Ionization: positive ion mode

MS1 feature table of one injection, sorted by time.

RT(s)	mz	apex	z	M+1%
995	471.369	5.6e1	-	-
995	669.569	5.2e1	-	-
995	567.466	4.9e1	-	-
995	407.338	4.7e1	-	-
995	803.637	4.1e1	-	-
995	349.296	3.9e1	-	-
996	626.539	1.1e2	-	-
996	565.546	1.1e2	-	-
996	543.446	1.0e2	-	-
996	449.379	9.7e1	-	-
996	493.444	9.0e1	-	-
996	478.425	8.6e1	-	-
996	662.651	7.5e1	-	-
996	429.325	5.9e1	-	-
996	426.403	5.3e1	-	-
996	679.447	4.0e1	-	-
996	750.546	3.8e1	-	-
996	689.672	3.5e1	-	-
996	601.505	1.1e2	-	-
996	506.460	8.6e1	-	-
996	627.535	8.4e1	-	-
996	624.635	6.3e1	-	-
996	554.448	5.6e1	-	-
996	389.285	4.5e1	-	-
996	149.023	4.2e1	-	-
997	492.442	8.6e1	-	-
997	555.465	8.1e1	-	-
997	516.443	6.1e1	-	-
997	677.473	4.4e1	-	-
997	772.629	4.3e1	-	-
997	549.502	1.1e2	-	-
997	669.207	8.7e1	1	66
997	751.530	5.1e1	-	-
997	409.368	4.2e1	-	-
997	692.697	3.9e1	-	-
998	668.213	1.0e2	-	-
998	646.605	9.4e1	-	-
998	451.395	9.3e1	-	-
998	477.408	8.3e1	-	-
998	577.545	7.4e1	-	-
998	567.562	7.1e1	-	-
998	788.607	7.0e1	-	-
998	421.357	6.9e1	-	-
998	625.536	6.6e1	-	-
998	690.692	5.0e1	-	-
998	354.295	4.8e1	-	-
998	467.359	4.6e1	-	-
998	623.637	4.0e1	-	-
998	679.461	4.0e1	-	-
998	472.372	3.7e1	-	-
998	468.396	1.2e2	-	-
998	582.495	1.2e2	-	-
998	686.595	9.4e1	-	-
998	746.579	8.9e1	-	-
998	616.470	8.4e1	-	-
998	636.648	8.0e1	-	-
998	585.493	7.6e1	-	-
998	595.509	7.2e1	-	-
998	660.511	5.5e1	-	-
998	790.602	5.2e1	-	-
998	511.399	4.6e1	-	-
998	102.076	3.7e1	-	-
998	555.568	3.7e1	-	-
998	755.649	3.5e1	-	-
999	335.279	9.2e1	-	-
999	448.379	7.7e1	-	-
999	533.374	7.1e1	-	-
999	715.594	6.5e1	-	-
999	483.395	6.0e1	-	-
999	749.555	5.6e1	-	-
999	628.479	4.7e1	-	-
999	795.566	4.1e1	-	-
999	463.396	9.9e1	-	-
999	513.422	9.9e1	-	-
999	559.484	9.5e1	-	-
999	437.382	9.4e1	-	-
999	397.339	9.0e1	-	-
999	532.476	8.4e1	-	-
999	685.576	8.1e1	-	-
999	638.644	7.5e1	-	-
999	515.430	7.5e1	-	-
999	699.597	7.2e1	-	-
999	435.374	6.9e1	-	-
999	707.512	5.3e1	-	-
999	500.417	5.3e1	-	-
999	561.431	5.3e1	-	-
999	497.396	4.9e1	-	-
999	369.315	4.9e1	-	-
999	584.600	4.7e1	-	-
999	758.607	4.5e1	-	-
999	345.248	4.1e1	-	-
1000	530.439	1.1e2	-	-
1000	620.614	1.0e2	-	-
1000	450.401	9.8e1	-	-
1000	449.385	9.5e1	-	-
1000	465.414	9.1e1	-	-
1000	588.534	9.0e1	-	-
1000	423.351	8.9e1	-	-
1000	646.618	8.1e1	-	-
1000	674.652	6.6e1	-	-
1000	726.631	5.8e1	-	-
1000	793.570	5.4e1	-	-
1000	355.293	5.1e1	-	-
1000	733.543	4.2e1	-	-
1000	322.295	3.7e1	-	-
1001	435.366	8.1e1	-	-
1001	419.357	8.0e1	-	-
1001	714.588	5.9e1	-	-
1001	678.675	5.7e1	-	-
1001	398.372	4.7e1	-	-
1001	637.651	4.6e1	-	-
1001	562.532	1.1e2	-	-
1001	490.432	7.6e1	-	-
1001	633.608	7.5e1	-	-
1001	512.514	6.3e1	-	-
1001	420.365	5.8e1	-	-
1001	434.370	5.8e1	-	-
1001	643.499	3.6e1	-	-
1002	422.352	1.2e2	-	-
1002	481.441	9.8e1	-	-
1002	261.149	9.7e1	-	-
1002	464.412	8.5e1	-	-
1002	662.658	7.6e1	-	-
1002	595.597	7.4e1	-	-
1002	698.611	7.2e1	-	-
1002	749.545	6.6e1	-	-
1002	102.092	6.1e1	-	-
1002	707.499	5.8e1	-	-
1002	498.500	5.1e1	-	-
1002	426.403	4.7e1	-	-
1002	534.502	1.0e2	-	-
1002	415.297	1.0e2	-	-
1002	519.455	1.0e2	-	-
1002	459.357	9.9e1	-	-
1002	452.406	9.1e1	-	-
1002	579.563	8.9e1	-	-
1002	567.564	8.0e1	-	-
1002	540.453	7.0e1	-	-
1002	728.612	6.1e1	-	-
1002	635.425	4.3e1	-	-
1002	569.596	3.4e1	-	-
1003	783.586	1.1e2	-	-
1003	593.567	1.0e2	-	-
1003	461.383	8.8e1	-	-
1003	547.491	8.4e1	-	-
1003	582.485	8.0e1	-	-
1003	610.623	6.9e1	-	-
1003	644.500	6.6e1	-	-
1003	553.553	6.5e1	-	-
1003	655.571	6.2e1	-	-
1003	280.160	4.8e1	-	-
1003	799.613	3.8e1	-	-
1003	423.358	1.0e2	-	-
1003	617.481	9.5e1	-	-
1003	408.361	7.6e1	-	-
1003	399.315	6.8e1	-	-
1003	427.394	4.3e1	-	-
1004	512.418	1.2e2	-	-
1004	588.547	1.1e2	-	-
1004	527.432	9.8e1	-	-
1004	535.491	9.0e1	-	-
1004	596.612	8.1e1	-	-
1004	467.429	7.8e1	-	-
1004	716.564	4.8e1	-	-
1004	697.581	4.5e1	-	-
1004	195.127	3.2e1	-	-
1004	608.613	1.2e2	-	-
1004	520.472	9.8e1	-	-
1004	634.623	9.6e1	-	-
1004	453.408	8.4e1	-	-
1004	599.514	8.4e1	-	-
1004	551.530	8.2e1	-	-
1004	661.502	6.7e1	-	-
1004	367.309	5.7e1	-	-
1004	686.661	3.9e1	-	-
1004	704.556	3.7e1	-	-
1004	389.279	3.6e1	-	-
1005	480.439	1.2e2	-	-
1005	602.564	1.0e2	-	-
1005	642.564	9.2e1	-	-
1005	443.342	7.8e1	1	47
1005	499.399	7.7e1	-	-
1005	490.416	7.5e1	-	-
1005	555.448	7.3e1	-	-
1005	498.506	4.7e1	-	-
1005	469.446	4.6e1	-	-
1005	926.274	4.5e1	-	-
1005	352.301	4.3e1	-	-
1005	761.589	3.9e1	-	-
1005	555.572	3.8e1	-	-
1005	832.250	3.7e1	-	-
1005	251.188	3.2e1	-	-
1005	702.557	1.2e2	-	-
1005	636.637	8.6e1	-	-
1005	662.649	8.5e1	-	-
1005	513.413	8.3e1	-	-
1005	466.416	8.2e1	-	-
1005	449.377	8.0e1	-	-
1005	597.496	6.2e1	-	-
1005	407.331	5.1e1	-	-
1006	466.421	9.3e1	-	-
1006	581.577	8.7e1	-	-
1006	584.491	8.7e1	-	-
1006	676.669	6.9e1	-	-
1006	567.458	5.5e1	-	-
1006	446.326	5.1e1	-	-
1006	352.306	4.7e1	-	-
1006	925.274	4.4e1	-	-
1006	631.119	3.8e1	-	-
1006	353.289	3.0e1	-	-
1006	630.598	9.2e1	-	-
1006	355.297	5.6e1	-	-
1006	384.352	3.3e1	-	-
1007	613.523	1.2e2	-	-
1007	507.452	1.0e2	-	-
1007	616.466	9.1e1	-	-
1007	924.277	5.2e1	1	82
1007	927.278	4.7e1	-	-
1007	409.357	4.3e1	-	-
1007	602.551	1.2e2	-	-
1007	559.479	1.2e2	-	-
1007	517.429	1.1e2	-	-
1007	493.435	1.0e2	-	-
1007	582.600	9.8e1	-	-
1007	537.510	9.1e1	-	-
1007	509.477	9.0e1	-	-
1007	533.477	8.2e1	-	-
1007	695.579	5.6e1	-	-
1007	403.304	5.5e1	-	-
1007	652.575	4.4e1	-	-
1007	760.581	4.1e1	-	-
1007	389.290	3.7e1	-	-
1008	628.539	1.1e2	-	-
1008	560.502	9.9e1	-	-
1008	540.442	7.3e1	-	-
1008	429.328	6.5e1	-	-
1008	544.468	6.4e1	-	-
1008	402.297	5.9e1	-	-
1008	833.654	3.6e1	-	-
1008	455.395	1.0e2	-	-
1008	534.504	8.2e1	-	-
1008	596.502	8.1e1	-	-
1008	439.397	8.1e1	-	-
1008	645.527	7.5e1	-	-
1008	652.666	6.6e1	-	-
1008	621.617	5.8e1	-	-
1008	743.620	5.0e1	-	-
1008	556.583	3.8e1	-	-
1008	359.237	3.7e1	-	-
1008	182.192	3.6e1	-	-
1009	541.452	7.3e1	-	-
1009	583.488	6.3e1	-	-
1009	673.548	6.2e1	-	-
1009	500.409	5.1e1	-	-
1009	702.683	4.1e1	-	-
1009	789.620	3.6e1	-	-
1009	646.608	1.0e2	-	-
1009	546.492	9.5e1	-	-
1009	577.546	9.1e1	-	-
1009	670.584	8.8e1	-	-
1009	530.451	7.9e1	-	-
1009	582.495	7.6e1	-	-
1009	103.957	3.1e1	-	-
1010	477.413	9.7e1	-	-
1010	540.550	9.4e1	-	-
1010	495.455	9.1e1	-	-
1010	635.587	8.8e1	-	-
1010	411.362	7.4e1	-	-
1010	703.553	6.6e1	-	-
1010	462.396	6.5e1	-	-
1010	533.380	6.3e1	-	-
1010	446.342	6.2e1	-	-
1010	714.588	6.2e1	-	-
1010	617.574	5.8e1	-	-
1010	772.611	4.4e1	-	-
1010	632.593	1.2e2	-	-
1010	451.396	1.0e2	-	-
1010	505.448	1.0e2	-	-
1010	615.496	1.0e2	-	-
1010	510.495	9.3e1	-	-
1010	563.530	8.9e1	-	-
1010	554.564	8.6e1	1	36
1010	523.500	7.2e1	-	-
1010	512.520	7.0e1	-	-
1010	539.532	6.4e1	-	-
1010	729.603	5.9e1	-	-
1011	371.308	1.0e2	-	-
1011	674.643	7.3e1	-	-
1011	567.562	6.9e1	-	-
1011	707.500	5.5e1	-	-
1011	511.401	5.0e1	-	-
1011	688.687	4.6e1	-	-
1011	620.612	1.2e2	-	-
1011	393.311	1.2e2	-	-
1011	593.562	1.0e2	-	-
1011	465.412	9.9e1	-	-
1011	496.478	8.2e1	-	-
1011	716.579	6.2e1	-	-
1011	742.621	6.2e1	-	-
1011	516.437	6.1e1	-	-
1011	397.336	5.7e1	-	-
1011	426.395	5.6e1	-	-
1011	377.306	5.1e1	-	-
1011	474.401	4.9e1	-	-
1011	382.336	4.8e1	-	-
1011	457.355	4.8e1	-	-
1011	395.335	3.9e1	-	-
1011	359.243	3.9e1	-	-
1012	702.541	1.1e2	-	-
1012	629.537	9.5e1	-	-
1012	532.480	8.8e1	-	-
1012	790.595	5.3e1	-	-
1012	322.297	4.4e1	-	-
1012	523.483	1.0e2	-	-
1012	630.592	9.1e1	-	-
1012	639.551	7.7e1	-	-
1012	481.444	7.7e1	-	-
1012	685.571	7.0e1	-	-
1012	674.502	5.2e1	-	-
1012	832.657	3.9e1	-	-
1013	568.576	1.1e2	1	42
1013	574.526	1.0e2	-	-
1013	640.562	9.8e1	-	-
1013	366.322	9.5e1	-	-
1013	560.516	9.2e1	-	-
1013	501.412	8.1e1	-	-
1013	711.602	5.2e1	-	-
1013	368.309	5.0e1	-	-
1013	389.289	3.5e1	-	-
1013	229.139	3.4e1	-	-
1013	519.458	9.9e1	-	-
1013	503.420	9.0e1	-	-
1013	626.568	9.0e1	-	-
1013	422.365	7.1e1	-	-
1013	497.479	6.7e1	-	-
1013	406.337	4.4e1	-	-
1013	383.334	3.8e1	-	-
1013	805.624	3.2e1	-	-
1014	509.470	1.2e2	-	-
1014	643.558	9.3e1	-	-
1014	518.457	8.3e1	-	-
1014	504.443	8.3e1	-	-
1014	788.611	5.4e1	-	-
1014	663.651	4.7e1	-	-
1014	834.240	4.6e1	-	-
1014	427.398	3.6e1	-	-
1014	789.629	3.1e1	-	-
1014	718.736	3.0e1	-	-
1014	601.504	1.2e2	-	-
1014	441.362	1.2e2	-	-
1014	508.480	1.1e2	-	-
1014	451.390	1.0e2	-	-
1014	650.656	8.1e1	-	-
1014	699.591	7.5e1	-	-
1014	607.596	7.1e1	-	-
1014	474.388	6.3e1	-	-
1014	407.337	5.8e1	-	-
1014	608.496	5.7e1	-	-
1014	431.330	3.2e1	-	-
1015	584.483	9.9e1	-	-
1015	593.571	9.2e1	-	-
1015	541.446	7.6e1	-	-
1015	358.267	3.6e1	-	-
1015	425.217	3.6e1	-	-
1015	577.536	1.1e2	-	-
1015	850.260	1.1e2	1	82
1015	479.427	1.0e2	-	-
1015	505.442	9.9e1	-	-
1015	551.530	9.9e1	-	-
1015	662.642	9.7e1	-	-
1015	437.384	8.2e1	-	-
1015	380.326	8.2e1	-	-
1015	533.372	7.4e1	-	-
1015	486.393	6.8e1	-	-
1015	354.289	6.4e1	-	-
1015	512.518	6.3e1	-	-
1015	582.483	5.8e1	-	-
1015	696.613	5.7e1	-	-
1015	747.585	5.0e1	-	-
1015	832.258	4.7e1	-	-
1015	834.642	4.2e1	-	-
1015	215.125	3.8e1	-	-
1015	352.305	3.8e1	-	-
1016	628.543	1.1e2	-	-
1016	646.617	1.1e2	-	-
1016	616.581	9.8e1	-	-
1016	540.442	7.5e1	-	-
1016	490.430	6.8e1	-	-
1016	702.684	4.6e1	-	-
1016	745.592	4.6e1	-	-
1016	642.566	1.1e2	-	-
1016	540.539	9.8e1	-	-
1016	513.425	9.1e1	-	-
1016	399.314	7.0e1	-	-
1016	660.519	6.7e1	-	-
1016	713.615	6.6e1	-	-
1016	541.150	6.5e1	-	-
1016	403.302	6.2e1	-	-
1017	550.184	1.1e2	-	-
1017	540.164	1.1e2	-	-
